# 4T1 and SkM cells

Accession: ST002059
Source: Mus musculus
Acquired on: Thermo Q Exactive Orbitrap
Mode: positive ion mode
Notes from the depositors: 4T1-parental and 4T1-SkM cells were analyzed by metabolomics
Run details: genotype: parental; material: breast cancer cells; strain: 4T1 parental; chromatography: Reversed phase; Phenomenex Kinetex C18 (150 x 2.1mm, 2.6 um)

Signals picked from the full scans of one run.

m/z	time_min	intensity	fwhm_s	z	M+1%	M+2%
186.912	0.63	1.1e6	2	-	-	-
210.935	0.63	9.4e5	2	-	-	-
248.891	0.63	7.9e5	1	-	-	-
316.879	0.63	7.9e5	1	-	-	-
330.894	0.63	7.4e5	1	-	-	-
306.870	0.63	6.6e5	1	-	-	-
183.975	0.63	5.5e5	5	-	-	-
352.897	0.64	2.7e6	2	-	-	-
180.904	0.64	2.0e6	7	-	-	-
420.884	0.64	1.9e6	2	-	-	-
426.850	0.64	1.5e6	1	-	-	-
358.863	0.64	1.5e6	1	-	-	-
488.872	0.64	1.2e6	2	-	-	-
312.858	0.64	1.1e6	1	-	-	-
354.894	0.64	7.9e5	1	-	-	-
556.859	0.64	6.9e5	1	-	-	-
422.881	0.64	6.6e5	2	-	-	-
360.860	0.64	5.0e5	1	-	-	-
624.847	0.64	4.9e5	1	-	-	-
432.816	0.64	4.9e5	1	-	-	-
216.923	0.64	1.8e7	2	1	2	32
290.876	0.64	2.5e6	1	-	-	-
342.869	0.64	2.2e6	1	-	-	-
284.910	0.64	2.0e6	1	-	-	-
280.092	0.64	1.6e6	2	1	8	-
410.856	0.64	1.5e6	1	-	-	-
232.897	0.64	1.4e6	1	-	-	-
344.866	0.64	1.4e6	1	-	-	-
244.870	0.64	1.1e6	2	-	-	-
412.853	0.64	9.8e5	1	-	-	-
416.822	0.64	9.3e5	1	-	-	-
468.814	0.64	7.9e5	2	-	-	-
470.811	0.64	7.7e5	1	-	-	-
292.873	0.64	7.2e5	1	-	-	-
286.907	0.64	6.5e5	1	-	-	-
474.780	0.64	5.3e5	1	-	-	-
536.802	0.64	5.2e5	2	-	-	-
234.894	0.64	5.1e5	2	-	-	-
476.777	0.64	5.1e5	1	-	-	-
274.881	0.65	2.9e6	2	-	-	-
276.878	0.65	1.8e6	2	-	-	-
400.827	0.65	1.3e6	1	-	-	-
402.824	0.65	1.3e6	1	-	-	-
348.834	0.65	9.7e5	2	-	-	-
460.782	0.65	9.0e5	2	-	-	-
268.894	0.65	8.1e5	2	-	-	-
408.790	0.65	6.9e5	2	-	-	-
458.785	0.65	6.9e5	2	-	-	-
406.793	0.65	6.6e5	2	-	-	-
350.832	0.65	6.3e5	2	-	-	-
302.829	0.65	5.4e5	2	-	-	-
528.770	0.65	5.1e5	1	-	-	-
462.779	0.65	4.4e5	1	-	-	-
148.935	0.65	4.2e6	2	-	-	-
334.837	0.65	2.0e6	2	-	-	-
332.840	0.65	2.0e6	2	-	-	-
392.795	0.65	1.8e6	1	-	-	-
150.932	0.65	1.4e6	2	-	-	-
390.798	0.65	1.3e6	1	-	-	-
450.754	0.65	1.2e6	1	-	-	-
210.888	0.65	9.9e5	2	-	-	-
394.792	0.65	8.6e5	1	-	-	-
448.757	0.65	7.9e5	1	-	-	-
452.751	0.65	7.3e5	1	-	-	-
510.709	0.65	6.8e5	2	-	-	-
518.741	0.65	6.1e5	1	-	-	-
336.834	0.65	6.0e5	2	-	-	-
466.748	0.65	5.3e5	1	-	-	-
568.668	0.65	5.0e5	1	-	-	-
464.751	0.65	4.3e5	1	-	-	-
80.948	0.66	5.6e7	2	-	-	-
82.945	0.66	2.0e7	2	-	-	-
206.894	0.66	9.7e6	2	-	-	-
208.891	0.66	6.5e6	2	-	-	-
264.852	0.66	5.4e6	2	-	-	-
96.922	0.66	5.4e6	2	-	-	-
266.849	0.66	5.0e6	2	-	-	-
324.808	0.66	3.8e6	2	-	-	-
322.811	0.66	2.8e6	2	-	-	-
382.767	0.66	2.8e6	1	-	-	-
105.042	0.66	2.0e6	4	-	-	-
380.770	0.66	1.8e6	1	-	-	-
326.805	0.66	1.7e6	2	-	-	-
384.763	0.66	1.7e6	1	-	-	-
440.725	0.66	1.7e6	1	-	-	-
98.919	0.66	1.6e6	2	-	-	-
224.886	0.66	1.5e6	4	-	-	-
268.846	0.66	1.5e6	2	-	-	-
442.722	0.66	1.3e6	1	-	-	-
396.764	0.66	1.1e6	2	-	-	-
222.868	0.66	1.1e6	2	-	-	-
498.683	0.66	1.0e6	1	-	-	-
206.055	0.66	9.9e5	2	-	-	-
500.681	0.66	9.6e5	1	-	-	-
438.728	0.66	9.0e5	1	-	-	-
508.712	0.66	8.4e5	1	-	-	-
121.974	0.66	7.9e5	2	-	-	-
224.865	0.66	7.4e5	2	-	-	-
282.823	0.66	6.6e5	2	-	-	-
558.639	0.66	6.1e5	1	-	-	-
444.719	0.66	6.0e5	1	-	-	-
280.826	0.66	5.9e5	2	-	-	-
556.643	0.66	5.8e5	1	-	-	-
566.671	0.66	5.5e5	1	-	-	-
386.760	0.66	5.5e5	1	-	-	-
502.678	0.66	5.3e5	1	-	-	-
496.687	0.66	5.2e5	1	-	-	-
340.782	0.66	5.2e5	2	-	-	-
296.821	0.66	5.2e5	3	-	-	-
398.741	0.66	5.1e5	1	-	-	-
616.598	0.66	5.0e5	1	-	-	-
338.785	0.66	4.9e5	1	-	-	-
506.715	0.66	4.8e5	1	-	-	-
256.820	0.66	9.7e6	2	-	-	-
138.906	0.66	9.6e6	2	-	-	-
254.823	0.66	7.8e6	2	-	-	-
140.904	0.66	6.2e6	2	-	-	-
196.865	0.66	6.0e6	2	-	-	-
198.862	0.66	5.9e6	2	-	-	-
222.888	0.66	5.3e6	4	-	-	-
314.779	0.66	5.1e6	2	-	-	-
258.818	0.66	4.6e6	2	-	-	-
280.847	0.66	3.6e6	3	-	-	-
372.738	0.66	3.6e6	2	-	-	-
316.776	0.66	3.3e6	2	-	-	-
312.782	0.66	3.2e6	2	-	-	-
374.735	0.66	2.8e6	2	-	-	-
282.844	0.66	2.5e6	3	-	-	-
430.696	0.66	2.2e6	2	-	-	-
432.693	0.66	2.1e6	2	-	-	-
340.803	0.66	1.9e6	3	-	-	-
338.806	0.66	1.9e6	3	-	-	-
200.859	0.66	1.8e6	2	-	-	-
370.741	0.66	1.8e6	2	-	-	-
456.719	0.66	1.5e6	2	-	-	-
398.761	0.66	1.4e6	3	-	-	-
490.652	0.66	1.4e6	2	-	-	-
272.794	0.66	1.2e6	2	-	-	-
376.732	0.66	1.1e6	2	-	-	-
434.690	0.66	1.1e6	2	-	-	-
318.773	0.66	1.0e6	2	-	-	-
260.815	0.66	9.6e5	2	-	-	-
458.717	0.66	9.5e5	2	-	-	-
270.797	0.66	9.0e5	2	-	-	-
142.901	0.66	8.9e5	2	-	-	-
514.678	0.66	8.7e5	2	-	-	-
454.722	0.66	8.6e5	2	-	-	-
330.753	0.66	7.9e5	2	-	-	-
516.675	0.66	7.4e5	2	-	-	-
388.712	0.66	6.8e5	2	-	-	-
400.758	0.66	6.8e5	2	-	-	-
390.709	0.66	6.3e5	2	-	-	-
342.800	0.66	5.9e5	3	-	-	-
274.791	0.66	5.8e5	2	-	-	-
332.750	0.66	5.5e5	2	-	-	-
448.667	0.66	5.5e5	2	-	-	-
572.637	0.66	5.5e5	2	-	-	-
446.670	0.66	5.5e5	2	-	-	-
214.836	0.66	5.2e5	2	-	-	-
574.634	0.66	5.2e5	2	-	-	-
238.862	0.66	5.2e5	4	-	-	-
212.839	0.66	5.2e5	2	-	-	-
328.756	0.66	4.7e5	2	-	-	-
512.681	0.66	4.5e5	2	-	-	-
106.086	0.67	1.7e6	2	-	-	-
488.655	0.67	1.3e6	2	-	-	-
316.824	0.67	1.0e6	3	-	-	-
318.821	0.67	9.9e5	3	-	-	-
428.699	0.67	9.9e5	2	-	-	-
492.649	0.67	9.5e5	2	-	-	-
548.610	0.67	9.3e5	2	-	-	-
376.779	0.67	8.7e5	3	-	-	-
434.738	0.67	8.4e5	2	-	-	-
606.569	0.67	7.3e5	2	-	-	-
546.613	0.67	6.9e5	2	-	-	-
550.607	0.67	6.3e5	2	-	-	-
608.566	0.67	6.0e5	2	-	-	-
486.658	0.67	4.9e5	2	-	-	-
436.735	0.67	4.8e5	2	-	-	-
604.572	0.67	4.8e5	2	-	-	-
432.741	0.67	4.7e5	2	-	-	-
378.776	0.67	4.5e5	2	-	-	-
184.073	0.68	2.4e6	2	-	-	-
260.862	0.68	1.4e6	4	-	-	-
258.110	0.68	1.0e6	2	1	9	-
374.782	0.68	7.1e5	3	-	-	-
104.107	0.68	2.5e7	2	1	5	-
258.865	0.68	2.2e6	4	-	-	-
148.060	0.68	1.1e6	2	1	6	-
200.907	0.68	1.1e6	6	-	-	-
118.086	0.69	8.4e6	2	1	6	-
162.112	0.69	1.6e6	2	1	7	-
120.966	0.69	8.9e5	4	-	-	-
438.779	0.69	4.4e5	5	-	-	-
436.782	0.69	4.4e5	5	-	-	-
98.984	0.69	4.8e7	3	1	0	1
142.948	0.69	2.4e7	8	-	-	-
140.011	0.69	7.7e6	3	1	2	1
132.077	0.69	7.3e6	3	1	4	1
320.865	0.69	1.9e6	5	-	-	-
342.847	0.69	1.3e6	5	-	-	-
284.888	0.69	9.9e5	5	-	-	-
158.922	0.69	8.1e5	5	-	-	-
322.862	0.69	6.0e5	5	-	-	-
124.938	0.69	5.9e5	7	-	-	-
378.824	0.69	4.7e5	5	-	-	-
262.906	0.70	6.5e6	4	-	-	-
382.865	0.70	1.8e6	3	-	-	-
240.925	0.70	1.7e6	4	-	-	-
278.881	0.70	6.6e5	4	-	-	-
360.883	0.70	6.3e5	3	-	-	-
404.847	0.70	6.3e5	4	-	-	-
502.824	0.70	5.1e5	3	-	-	-
116.071	0.70	7.9e5	3	-	-	-
172.094	0.70	7.9e5	2	1	6	-
150.112	0.71	1.1e7	3	1	6	-
194.139	0.74	1.1e6	2	1	9	-
84.044	0.74	8.8e5	12	-	-	-
308.091	0.78	6.1e5	2	1	9	-
178.993	0.79	5.1e5	4	-	-	-
90.977	0.81	4.6e5	5	-	-	-
81.520	0.81	4.7e5	5	-	-	-
244.093	0.82	3.5e6	2	1	9	-
266.074	0.82	1.6e6	2	1	9	-
112.050	0.82	1.3e6	2	-	-	-
348.070	0.83	1.7e6	2	1	10	-
370.052	0.83	5.2e5	2	-	-	-
218.984	0.84	9.3e5	8	1	4	-
172.956	0.84	4.9e5	9	-	-	-
208.118	0.84	6.0e5	2	1	9	-
332.561	0.85	1.7e6	2	2	24	-
664.116	0.85	9.5e5	2	1	26	-
152.057	0.86	1.0e7	2	1	5	-
118.086	0.86	6.6e6	2	1	5	-
174.039	0.86	1.3e6	1	1	5	-
72.081	0.86	1.2e6	2	-	-	-
194.139	0.87	2.5e7	2	1	8	1
132.102	0.87	7.0e5	2	-	-	-
150.113	0.88	1.3e6	2	1	6	-
134.081	0.88	7.4e5	1	-	-	-
156.063	0.88	4.5e5	2	-	-	-
137.046	0.89	6.6e7	1	1	5	-
308.091	0.89	5.3e7	1	1	11	4
123.055	0.89	1.6e7	1	1	6	-
307.083	0.89	7.6e6	1	2	24	-
150.058	0.89	5.5e6	1	1	4	-
330.073	0.89	5.1e6	1	1	10	4
86.096	0.89	2.2e6	1	-	-	-
113.034	0.89	1.7e6	2	-	-	-
133.032	0.89	1.4e6	1	-	-	-
192.159	0.89	1.2e6	1	-	-	-
204.123	0.89	1.1e6	1	-	-	-
613.159	0.89	1.0e6	1	1	25	-
215.016	0.89	8.7e5	2	1	10	-
193.068	0.89	8.0e5	1	-	-	-
138.043	0.89	7.7e5	1	-	-	-
134.118	0.89	6.9e5	1	-	-	-
130.086	0.89	5.1e5	2	-	-	-
238.165	0.90	1.1e7	1	1	10	-
159.028	0.90	4.5e6	1	1	5	-
74.096	0.90	3.5e6	2	1	4	-
130.050	0.90	3.0e6	1	1	6	-
295.066	0.90	1.0e6	1	-	-	-
170.081	0.90	8.6e5	1	-	-	-
84.044	0.90	7.8e5	51	1	6	-
245.077	0.90	5.5e5	1	-	-	-
102.128	0.90	4.9e5	1	-	-	-
182.081	0.91	8.2e6	2	1	9	-
268.104	0.91	2.5e6	1	1	9	-
136.076	0.91	1.7e6	2	1	8	-
165.055	0.91	1.6e6	2	1	7	-
284.099	0.94	2.6e6	2	1	10	-
152.057	0.94	1.4e6	2	1	5	-
137.046	0.95	1.9e7	2	1	5	-
269.088	0.95	5.9e6	2	1	10	1
291.069	0.95	2.6e6	2	1	10	-
238.165	0.96	5.9e5	2	-	-	-
200.089	0.97	2.4e6	2	1	7	-
178.107	0.97	2.1e6	2	1	7	-
116.071	0.97	8.6e5	2	1	5	-
150.113	0.97	5.0e5	2	1	5	-
88.023	0.97	7.4e5	48	-	-	-
132.102	0.98	1.5e7	2	1	7	-
86.096	0.98	3.2e6	2	1	5	-
81.520	1.02	9.9e5	7	-	-	-
132.102	1.03	2.6e7	1	1	7	-
86.096	1.03	4.0e6	1	1	5	-
81.520	1.06	1.1e6	1	-	-	-
282.191	1.06	1.1e6	1	1	13	-
218.139	1.08	5.3e5	1	1	9	-
173.078	1.09	6.9e5	2	-	-	-
81.520	1.10	1.2e6	2	-	-	-
282.191	1.11	6.1e5	2	1	13	-
170.096	1.12	1.7e6	76	-	-	-
98.512	1.13	1.6e6	46	-	-	-
102.034	1.16	1.2e7	54	1	0	2
145.035	1.16	4.5e5	53	1	5	-
81.520	1.17	1.2e6	2	-	-	-
102.535	1.17	1.1e6	51	-	-	-
167.013	1.17	4.4e6	46	1	5	-
182.985	1.17	1.5e6	52	1	4	-
113.964	1.22	9.7e5	55	-	-	-
81.520	1.25	1.2e6	6	-	-	-
222.133	1.25	4.7e5	2	1	8	-
81.520	1.30	1.2e6	5	-	-	-
81.520	1.39	1.2e6	3	-	-	-
166.086	1.41	1.0e7	2	1	10	-
120.081	1.41	6.6e6	2	1	8	-
90.526	1.42	6.1e6	48	-	-	-
99.531	1.43	3.6e6	52	-	-	-
125.986	1.43	2.2e6	52	-	-	-
79.018	1.43	7.6e5	49	-	-	-
143.997	1.44	1.4e6	52	-	-	-
81.520	1.44	1.3e6	4	-	-	-
139.982	1.44	6.3e5	48	-	-	-
81.520	1.58	1.2e6	5	-	-	-
100.076	1.58	4.9e5	3	1	4	-
195.123	1.63	5.1e5	2	1	7	-
220.118	1.64	8.3e5	2	1	8	-
158.961	1.65	5.8e5	54	-	-	-
163.133	1.66	9.5e5	66	-	-	-
81.520	1.67	9.6e5	2	-	-	-
99.512	1.69	8.6e5	9	-	-	-
175.139	1.69	7.3e5	2	2	15	-
266.160	1.70	4.8e5	1	-	-	-
828.090	1.70	4.6e5	1	-	-	-
204.160	1.71	1.3e6	1	-	-	-
81.520	1.71	9.1e5	2	-	-	-
232.154	1.72	8.1e5	1	-	-	-
153.139	1.72	6.4e5	2	1	9	-
248.186	1.72	5.5e5	1	-	-	-
261.144	1.72	4.4e5	2	-	-	-
205.097	1.73	3.6e6	1	-	-	-
188.071	1.73	2.8e6	1	-	-	-
218.175	1.73	4.6e6	1	-	-	-
262.201	1.74	2.8e6	1	1	12	-
278.196	1.74	1.5e6	1	-	-	-
714.726	1.74	6.3e5	1	-	-	-
322.222	1.74	5.7e5	2	-	-	-
111.039	1.75	2.9e6	8	-	-	-
97.991	1.75	1.3e6	54	-	-	-
202.180	1.75	7.4e5	1	-	-	-
246.206	1.75	7.3e5	1	-	-	-
115.964	1.76	6.3e5	10	-	-	-
130.159	1.77	1.1e7	2	1	7	-
114.091	1.77	2.6e6	1	-	-	-
111.519	1.77	7.4e5	6	-	-	-
276.180	1.77	5.8e5	1	-	-	-
195.994	1.77	5.6e5	6	-	-	-
171.149	1.77	5.1e5	75	-	-	-
122.547	1.77	3.8e6	7	-	-	-
184.986	1.77	1.4e6	8	1	5	38
124.087	1.77	7.3e5	12	1	6	-
167.999	1.77	5.7e5	6	-	-	-
156.991	1.78	5.7e6	5	1	4	38
139.018	1.78	4.7e6	6	1	4	-
170.118	1.78	1.6e6	1	-	-	-
188.128	1.78	8.5e5	1	-	-	-
215.125	1.78	7.0e5	1	-	-	-
149.023	1.78	6.4e5	3	-	-	-
210.110	1.78	6.4e5	1	-	-	-
180.044	1.78	5.5e5	4	-	-	-
142.123	1.78	5.0e5	2	-	-	-
111.020	1.79	1.7e7	5	-	-	-
112.018	1.79	6.8e6	5	-	-	-
110.020	1.79	4.4e6	11	-	-	-
139.988	1.79	3.4e6	11	1	4	36
154.990	1.79	2.1e6	8	-	-	-
111.522	1.79	1.5e6	5	-	-	-
90.507	1.79	1.0e6	5	-	-	-
223.988	1.79	6.2e5	4	-	-	-
153.993	1.79	6.2e5	9	-	-	-
109.522	1.80	1.6e6	10	-	-	-
113.017	1.80	9.9e5	5	-	-	-
212.143	1.80	8.1e5	75	-	-	-
84.057	1.80	6.4e5	4	-	-	-
315.144	1.80	6.2e5	3	-	-	-
102.091	1.80	5.9e5	7	-	-	-
112.520	1.80	4.8e5	3	-	-	-
299.149	1.82	1.4e8	1	1	17	2
135.080	1.82	5.4e7	1	1	9	-
165.076	1.82	4.4e7	1	1	6	1
316.175	1.82	2.7e7	1	1	15	2
321.130	1.82	2.6e7	2	1	16	2
415.211	1.82	1.5e7	1	1	26	4
619.272	1.82	1.5e7	1	1	33	9
344.207	1.82	8.7e6	2	1	18	3
107.085	1.82	6.5e6	1	1	8	-
129.055	1.82	6.3e6	1	1	6	-
119.085	1.82	5.9e6	1	1	10	-
327.108	1.82	5.2e6	1	2	34	-
614.317	1.82	4.8e6	1	1	37	9
147.065	1.82	4.8e6	1	1	6	-
318.122	1.82	4.0e6	1	2	36	-
476.179	1.82	3.7e6	1	2	46	-
210.078	1.82	3.5e6	2	2	18	-
467.193	1.82	3.4e6	1	2	54	-
189.565	1.82	3.1e6	2	2	16	-
281.138	1.82	2.8e6	1	1	14	-
76.039	1.82	2.3e6	76	-	-	-
